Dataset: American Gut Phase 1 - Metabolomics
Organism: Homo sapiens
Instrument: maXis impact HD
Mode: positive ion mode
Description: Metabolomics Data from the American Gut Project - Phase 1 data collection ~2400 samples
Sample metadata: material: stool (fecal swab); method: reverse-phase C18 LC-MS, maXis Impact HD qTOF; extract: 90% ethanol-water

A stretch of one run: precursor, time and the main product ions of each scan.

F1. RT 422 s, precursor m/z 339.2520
mz	Relative intensity
339.253	999
99.082	76
231.211	40
106.070	38
83.082	37
293.316	37
151.152	32
280.058	32
94.075	30
277.156	28
158.119	26
298.277	26
86.094	25
119.088	25
265.256	25
322.269	25
140.106	24
337.202	24
221.231	23
163.151	20

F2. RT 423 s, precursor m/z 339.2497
mz	Relative intensity
339.248	999
95.085	79
113.060	72
123.117	66
151.156	66
304.851	66
135.119	61
337.341	61
109.102	57
140.081	47
87.045	44
221.231	44
303.293	41
308.869	41
83.088	38
159.115	37
263.227	35
113.141	34
131.081	34
81.070	32
86.096	32
121.061	32

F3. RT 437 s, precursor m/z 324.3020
mz	Relative intensity
79.053	999
184.208	836
110.103	690
119.084	617
179.187	617
87.042	581
149.129	581
195.173	581
107.085	545
305.283	545
250.112	527
227.205	472
256.865	472
182.110	454
127.069	436
81.069	418
287.237	418
95.084	400
99.041	382
282.315	345
122.103	327
175.144	327

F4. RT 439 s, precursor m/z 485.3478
mz	Relative intensity
485.341	999
483.385	195
483.347	135
483.312	123
466.314	117
221.096	113
263.184	113
469.335	110
283.284	101
482.289	98
186.038	91
110.109	88
119.083	88
368.329	85
424.362	85
461.755	85
283.184	82
482.324	82
155.176	79
175.134	79
199.170	79
427.277	79

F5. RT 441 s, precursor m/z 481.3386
mz	Relative intensity
283.262	999
479.334	322
89.060	209
284.266	204
133.086	170
177.112	106
83.083	45
90.065	39
87.043	38
239.236	38
479.264	38
124.064	35
178.111	32
391.362	32
124.079	31

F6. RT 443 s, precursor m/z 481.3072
mz	Relative intensity
283.264	999
481.307	857
284.264	241
133.086	207
89.059	151
479.340	49
285.266	47
85.100	46
283.172	43
177.109	38
87.043	34

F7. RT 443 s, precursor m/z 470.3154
mz	Relative intensity
283.263	999
284.267	163
188.100	115
89.060	108
470.319	108
239.238	95
177.109	71
133.088	70
81.069	54
282.855	45
285.272	37
80.054	35
107.070	34
211.832	34
221.137	34
407.053	34
219.968	33
229.203	33
332.913	31
117.092	30

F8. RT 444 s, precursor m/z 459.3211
mz	Relative intensity
283.262	999
89.059	208
457.346	176
177.111	162
284.268	158
133.087	120
239.241	57
155.100	48
285.274	37
265.154	35
415.423	33
135.098	32

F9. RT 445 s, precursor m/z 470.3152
mz	Relative intensity
283.262	999
284.268	171
470.316	115
177.111	54
83.086	51
210.119	43
205.095	42
89.056	39
166.092	39
125.134	38
288.205	36
188.075	33
455.329	33
85.097	31
333.194	31
415.358	31
95.084	30

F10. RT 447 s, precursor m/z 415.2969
mz	Relative intensity
283.264	999
133.086	222
284.266	138
89.061	100
95.084	92
93.077	71
389.787	64
413.767	63
109.102	58
311.295	54
399.317	54
85.099	53
90.065	53
187.121	49
353.220	49
413.318	49
121.100	48
123.113	48
312.331	46
239.236	43
117.068	41
203.090	41

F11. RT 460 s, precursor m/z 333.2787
mz	Relative intensity
333.282	999
149.132	139
107.088	104
121.097	100
81.069	97
163.148	97
249.172	79
181.124	74
177.160	70
219.170	70
121.852	63
207.176	60
94.075	58
209.149	53
287.238	53
95.084	51
133.097	51
179.171	51
227.193	51
273.227	51
331.263	51
181.158	49

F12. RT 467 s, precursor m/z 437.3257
mz	Relative intensity
437.322	999
98.984	342
435.308	45
118.087	40
267.173	29
376.940	21
135.110	19
91.054	17
379.192	16
410.304	16
87.044	15
420.226	15
95.086	14
378.181	14
435.183	14
109.104	14
157.122	14
409.341	14
279.223	13
390.162	13
393.295	13
401.345	12

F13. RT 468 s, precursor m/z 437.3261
mz	Relative intensity
437.325	999
98.983	695
116.989	46
199.123	35
181.157	34
199.168	33
267.179	33
420.273	30
95.085	29
375.316	29
105.070	28
179.002	26
121.102	25
118.085	23
96.088	22
129.128	22

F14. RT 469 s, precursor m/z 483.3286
mz	Relative intensity
481.349	999
483.328	129

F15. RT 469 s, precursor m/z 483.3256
mz	Relative intensity
481.350	999
483.327	208
481.274	71
375.343	66
157.094	63
109.099	59
135.114	58
214.096	54
463.330	52
480.301	52
201.161	51
366.203	51
263.234	47
145.083	44
159.079	42
172.075	41
87.041	39
339.268	39
115.043	37
167.185	37
396.349	37
481.208	37

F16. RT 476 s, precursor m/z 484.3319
mz	Relative intensity
311.294	999
312.300	193
267.264	88
313.306	68
166.091	57
210.119	50
120.084	43
109.101	43
481.345	35
133.090	33

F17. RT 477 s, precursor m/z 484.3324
mz	Relative intensity
311.295	999
312.298	220
166.091	78
89.062	75
267.272	66
95.087	64
188.104	52
133.085	51
313.293	42
351.703	39

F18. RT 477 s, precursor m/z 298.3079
mz	Relative intensity
256.264	999
257.265	231
296.298	96
121.106	75
83.088	50
136.058	50
84.081	43
135.122	43
283.162	41
250.882	37
163.151	32
86.061	30

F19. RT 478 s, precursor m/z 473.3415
mz	Relative intensity
311.294	999
312.297	311
133.085	257
89.059	133
177.114	75
175.135	60
155.100	53
115.110	51
227.201	45
98.983	37
87.044	34
131.072	33
267.269	33
311.246	33
83.086	32
134.094	30
353.230	30

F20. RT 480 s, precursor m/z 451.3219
mz	Relative intensity
311.295	999
312.297	645
89.060	616
133.085	504
177.109	241
199.121	115
85.102	113
183.174	104
449.201	100
311.247	97
313.312	93
109.100	86
268.271	86
98.983	77
95.084	73
221.134	69
265.237	69
87.046	64
310.825	64
80.054	55
102.069	53
193.090	53

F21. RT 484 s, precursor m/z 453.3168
mz	Relative intensity
453.320	999
311.291	165
269.104	77
410.248	73
410.139	69
124.084	67
86.098	64
178.943	62
218.195	60
388.239	60
157.122	56
299.092	54
211.073	49
177.111	47
288.067	45

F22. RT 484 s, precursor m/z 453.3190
mz	Relative intensity
453.317	999
435.126	107
311.299	99
440.285	93
98.974	85
200.106	85
267.159	66
187.114	60
334.100	60
372.322	52

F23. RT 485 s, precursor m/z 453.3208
mz	Relative intensity
453.316	999
98.982	236
99.114	102
172.984	102
230.165	96
311.300	93
200.011	77
267.170	73
395.210	70
117.091	64
271.309	64
401.937	64
434.344	54
228.094	51
415.354	51

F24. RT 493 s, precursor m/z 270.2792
mz	Relative intensity
270.281	999
84.081	57
98.096	45
81.073	37
97.100	37
161.142	36
110.107	30
107.087	29
181.090	29

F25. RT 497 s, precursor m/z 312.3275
mz	Relative intensity
312.328	999
270.279	60
191.997	43
208.237	39
121.066	37
209.073	35
121.108	33
180.145	32
231.203	32
254.806	31
117.089	28
175.152	28
95.017	26
297.243	22
268.300	21
109.101	20
293.284	20
123.117	19
310.316	17

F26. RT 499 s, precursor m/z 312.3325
mz	Relative intensity
270.282	999
79.055	632
97.101	611
263.129	510
265.210	510
81.075	326
251.278	326

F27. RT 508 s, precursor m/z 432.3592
mz	Relative intensity
98.985	999
191.108	918
432.359	613
164.082	247
151.077	157
109.103	129
116.997	124
192.113	114
189.090	102
127.111	93
190.097	92
152.084	89
128.117	62
125.137	59
213.016	55
415.353	53
163.100	52
403.333	50
414.353	50
147.080	49
413.219	47
191.994	46

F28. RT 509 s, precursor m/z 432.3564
mz	Relative intensity
98.984	999
191.107	539
432.358	539
164.084	197
192.111	135
116.996	125
415.357	101
213.010	96
229.001	96
165.096	91
414.342	91
152.080	85
109.100	77
151.077	67
189.092	67
430.399	58
224.770	56
395.284	56
115.059	54
163.114	53
158.073	51
205.118	51

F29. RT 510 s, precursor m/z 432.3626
mz	Relative intensity
98.984	999
432.359	501
191.105	413
228.999	178
151.074	138
164.084	138
213.007	130
116.996	127
189.089	96
165.088	90
414.352	82
194.995	76
166.091	74
192.114	71
179.003	62
415.352	60
113.135	57
198.987	54
80.976	53
230.999	49
430.383	49
227.178	48

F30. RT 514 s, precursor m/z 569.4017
mz	Relative intensity
569.406	999
173.153	477
214.152	313
115.111	306
117.092	149
157.124	132
175.130	130
115.069	114
81.031	101
445.319	99
105.072	95
369.255	95
171.117	88
233.172	88
371.224	86
311.292	84
157.100	75
185.130	75
171.139	73
197.131	73
417.234	71
287.199	67

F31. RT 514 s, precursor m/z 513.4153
mz	Relative intensity
513.413	999
511.357	202
511.393	91
115.079	61
175.132	48
465.371	40
291.218	38
178.947	31
510.394	30
108.086	29
127.064	29
471.083	29
511.275	29
142.027	28
470.094	28
510.583	28
365.319	26
493.441	26
101.098	25
117.091	23
233.171	22
433.335	21

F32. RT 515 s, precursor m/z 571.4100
mz	Relative intensity
569.405	999
173.155	489
243.172	174
86.058	158
185.129	152
87.043	136
233.177	120
369.258	100
175.132	90
117.087	81
557.449	81
115.078	79
568.421	73
427.304	72
206.142	70
272.196	68
219.170	66
121.099	64
200.122	63
307.241	63
227.208	61
411.258	61

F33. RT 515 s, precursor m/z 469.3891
mz	Relative intensity
469.387	999
467.338	289
466.536	167
467.262	117
466.385	108
467.394	93
171.144	58
275.080	58
467.526	58
95.085	54
315.245	51
194.041	50
381.305	50
133.087	48
311.291	46
105.068	43
270.241	41
407.252	41
466.245	40
429.389	37
258.224	34
296.294	34

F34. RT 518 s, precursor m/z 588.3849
mz	Relative intensity
227.201	999
588.388	989
228.204	332
586.415	239
585.433	208
558.020	175
585.912	164
255.231	156
117.090	154
586.040	147
175.133	133
310.324	96
271.221	91
183.175	87
233.181	83
271.252	83
177.108	79
329.962	79
334.237	73
133.098	69
155.874	69
200.172	69

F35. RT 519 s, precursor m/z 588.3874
mz	Relative intensity
227.203	999
588.387	976
117.090	343
334.241	169
586.409	148
586.020	128
585.901	112
102.067	106
228.204	103
173.158	102
352.248	94
99.081	85
571.487	75
310.313	69
115.110	66
101.097	65
457.286	63
233.229	62
271.231	62
121.043	60
176.133	59
266.299	55

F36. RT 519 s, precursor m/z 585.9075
mz	Relative intensity
227.200	999
585.903	182
255.229	115
89.062	104
175.128	91
117.087	88
583.139	72
583.435	71
201.166	66
87.049	61
249.811	61
255.258	61
294.164	54
559.028	54
109.103	51
269.184	51
345.226	51
547.308	51
200.170	49
228.207	49
249.063	49
131.074	47

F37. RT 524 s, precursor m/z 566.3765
mz	Relative intensity
566.372	999
282.283	194
310.312	190
227.196	188
563.896	131
199.170	111
527.481	111
81.054	102
280.171	93
83.086	90
242.178	81
298.769	79
87.041	77
166.128	75
177.097	75
173.127	72
545.487	70
550.474	70
349.266	68
407.292	68
522.594	68
563.371	68

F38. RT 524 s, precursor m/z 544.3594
mz	Relative intensity
544.366	999
227.202	242
165.093	215
228.207	110
541.353	99
197.146	91
137.061	84
108.085	76
229.192	76
389.246	74
177.136	70
200.108	70
529.513	70
273.162	67
171.106	65
256.257	65
176.136	63
191.180	61
438.792	61
186.124	59
118.080	53
244.168	53

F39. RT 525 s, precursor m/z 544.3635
mz	Relative intensity
544.358	999
165.095	352
541.428	204
227.199	172
257.264	140
233.174	117
192.181	95
438.284	95
267.180	93
228.818	90
373.164	90
186.127	87
240.176	82
331.732	82
359.295	82
523.448	82
271.150	80
333.181	80
541.540	80
116.074	77
157.122	77
372.302	77

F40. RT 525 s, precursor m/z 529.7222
mz	Relative intensity
117.090	999
175.133	464
227.202	196
115.076	180
339.325	111
233.172	99
430.391	97
87.045	83
219.197	75
526.320	75
231.167	73
470.320	69
243.251	67
101.092	65
309.230	65
213.155	61
136.996	59
103.070	57
99.081	55
510.476	54
309.273	50
340.324	50

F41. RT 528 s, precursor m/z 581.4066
mz	Relative intensity
165.091	999
166.093	168
429.364	101
579.382	98
561.494	66
560.464	60
86.060	58
205.119	54
430.374	54
545.499	51
163.116	46
139.072	45
228.208	45
150.103	44
175.074	42
247.938	42
165.014	40
184.182	40
543.486	40
126.095	39
174.122	39
262.188	39

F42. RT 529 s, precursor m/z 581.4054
mz	Relative intensity
165.090	999
429.370	260
561.489	154
560.471	132
579.381	109
166.091	97
581.404	70
205.111	67
186.125	66
507.456	62
205.135	56
89.059	51
111.117	50
253.041	48
231.203	46
380.729	43
579.903	43
96.095	42
545.492	42
579.581	41
86.061	40
558.020	37

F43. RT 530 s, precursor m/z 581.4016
mz	Relative intensity
165.092	999
166.093	120
561.466	112
558.499	94
143.068	88
117.056	66
272.262	64
579.328	64
173.137	63
562.488	63
99.078	61
187.150	59
205.123	59
562.109	59
561.515	57
177.135	55
528.483	55
131.085	53
433.355	53
492.414	53
544.480	53
560.498	53

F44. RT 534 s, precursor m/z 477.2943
mz	Relative intensity
98.984	999
267.170	208
223.115	147
116.995	134
175.130	131
421.229	131
89.058	128
177.169	128
268.178	122
475.383	119
179.083	110
261.965	104
100.986	98
87.042	92
474.304	89
171.010	86
85.025	82
181.083	82
360.219	82
436.345	82
307.716	79
365.179	76

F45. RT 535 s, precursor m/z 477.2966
mz	Relative intensity
98.984	999
475.398	186
267.176	165
421.225	128
435.365	121
475.285	117
365.164	103
116.994	101
309.104	99
223.121	92
155.023	89
253.041	82
462.140	76
397.214	73
203.104	66
289.070	66
434.235	62
440.317	62
457.356	62
157.126	60
474.303	57
370.265	55

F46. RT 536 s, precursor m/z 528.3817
mz	Relative intensity
428.360	999
165.090	972
265.105	545
164.081	413
429.365	389
430.371	208
136.090	143
152.839	130
255.312	130
511.494	116
89.055	109
510.386	99
525.259	99
166.098	95
512.387	95
101.050	85
205.130	85
217.178	85
252.268	85
528.377	85
117.088	82
190.902	82

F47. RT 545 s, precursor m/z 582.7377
mz	Relative intensity
580.388	999
580.889	564
227.205	281
186.123	242
175.132	235
117.090	221
282.277	200
302.216	191
579.551	191
255.227	166
199.172	159
562.492	150
87.045	147
273.191	129
324.289	113
89.059	108
546.353	106
215.152	104
497.344	104
468.315	99
228.824	97
531.258	97

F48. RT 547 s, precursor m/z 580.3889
mz	Relative intensity
580.388	999
117.091	593
175.132	319
273.186	263
233.177	261
561.497	225
227.202	223
255.234	207
215.144	199
81.032	192
429.291	150
324.287	143
296.250	139
302.212	124
545.357	113
577.399	111
261.136	101
561.290	101
157.124	96
282.277	96
159.102	94
389.271	94

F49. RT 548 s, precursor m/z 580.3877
mz	Relative intensity
580.390	999
117.091	299
255.237	286
227.201	189
175.133	182
215.145	158
81.030	143
186.123	137
561.493	134
371.237	132
247.831	128
295.234	124
244.165	119
310.319	108
283.262	106
563.521	102
577.390	95
293.249	91
331.214	91
282.280	87
97.069	82
295.281	80

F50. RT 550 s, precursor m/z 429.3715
mz	Relative intensity
429.378	999
165.090	871
427.303	608
163.110	340
177.090	301
167.069	221
427.346	173
175.115	138
205.115	135
207.141	128
179.065	125
137.056	118
138.103	106
152.074	106
203.154	102
95.084	99
134.095	96
220.133	96
233.150	96
83.049	93
115.072	93
191.089	93

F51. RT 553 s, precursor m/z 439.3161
mz	Relative intensity
98.984	999
439.317	157
437.239	137
173.020	62
87.046	59
116.995	51
100.989	49
191.034	36
437.200	32
147.080	31
256.266	31

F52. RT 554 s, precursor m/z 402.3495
mz	Relative intensity
402.350	999
137.059	478
177.090	378
136.051	177
138.066	126
150.064	66
121.064	58
178.097	56
163.064	44
163.082	32
85.101	30
191.107	29
149.097	28
149.059	23
224.149	23
192.114	22
326.869	22
139.071	21
400.349	19
135.088	16
137.128	16
151.071	16

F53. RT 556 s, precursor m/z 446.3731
mz	Relative intensity
428.365	999
203.107	918
446.373	795
429.358	489
444.336	441
95.090	419
176.087	419
217.119	339
98.983	333
97.102	269
329.208	236
204.111	226
188.094	215
221.154	210
285.043	210
181.092	199
189.128	193
266.021	193
399.246	193
444.297	188
427.357	183
165.090	177

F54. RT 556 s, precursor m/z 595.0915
mz	Relative intensity
117.090	999
186.127	297
233.176	290
175.135	223
533.411	207
206.142	205
447.307	187
310.315	182
433.294	182
167.062	161
273.182	159
311.320	154
285.031	151
81.032	149
135.102	133
215.153	133
281.263	131
176.793	120
282.078	118
563.386	115
448.290	108
101.059	102

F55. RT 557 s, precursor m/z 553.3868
mz	Relative intensity
553.385	999
279.292	115
177.108	110
282.281	101
82.073	97
283.258	93
243.210	84
87.044	79
551.353	79
100.081	75
217.123	75
191.119	73
266.240	73
530.845	71
551.620	71
89.060	68
270.275	66
401.363	66
124.087	64
159.118	64
139.109	62
123.090	60

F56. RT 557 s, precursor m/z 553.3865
mz	Relative intensity
553.392	999
385.368	134
175.149	116
124.076	113
183.214	105
501.290	99
540.515	93
158.126	87
173.120	87
327.195	87
87.043	84
281.107	84
431.348	75
203.122	73
269.210	70
534.060	70
227.198	67
251.126	67
259.255	64
270.278	61
371.229	61
428.400	61

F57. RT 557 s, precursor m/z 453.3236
mz	Relative intensity
187.037	999
255.185	113
149.100	107
268.224	104
283.168	89
451.250	89
451.161	86
123.120	80
205.031	77
134.090	74
265.153	74
331.190	71
168.084	65
289.267	62
115.070	59
291.253	59
199.166	53
395.341	47

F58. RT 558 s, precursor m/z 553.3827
mz	Relative intensity
553.386	999
87.044	213
312.295	193
538.523	154
252.268	124
520.517	118
157.104	111
283.182	111
431.354	108
84.092	105
327.209	105
384.429	105
430.280	105
403.351	102
461.500	102
123.078	98
161.095	98
227.158	82
268.267	79
551.825	79
114.090	75
195.175	75

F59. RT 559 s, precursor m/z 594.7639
mz	Relative intensity
117.090	999
175.132	811
233.175	541
195.147	367
244.167	345
146.115	316
215.148	313
87.045	308
186.123	299
81.031	287
532.408	270
157.123	232
99.079	223
310.310	206
108.084	203
291.215	191
137.110	150
273.190	150
115.073	135
505.343	134
165.090	115
221.156	113

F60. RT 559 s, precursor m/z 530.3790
mz	Relative intensity
430.380	999
165.091	476
431.385	326
164.083	167
265.108	61
432.390	52
166.097	43
136.089	33
205.123	32

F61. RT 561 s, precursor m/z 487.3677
mz	Relative intensity
487.361	999
370.322	102
117.088	96
111.115	78
175.074	75
185.132	75
131.083	73
485.346	73
213.105	70
205.090	67
431.391	64
455.362	61
137.080	58
177.160	58
479.852	52
484.399	52
485.302	49
459.350	46

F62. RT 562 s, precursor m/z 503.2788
mz	Relative intensity
503.279	999
458.282	151
457.275	148
501.334	133
501.476	110
174.018	98
501.302	98
233.181	96
484.304	90
322.325	81
236.124	70
338.330	70
356.961	67
501.441	67
205.120	64
331.004	61
115.076	55
311.289	55
447.166	52
370.225	49

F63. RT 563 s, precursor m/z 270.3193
mz	Relative intensity
155.041	999
158.186	839
203.035	639
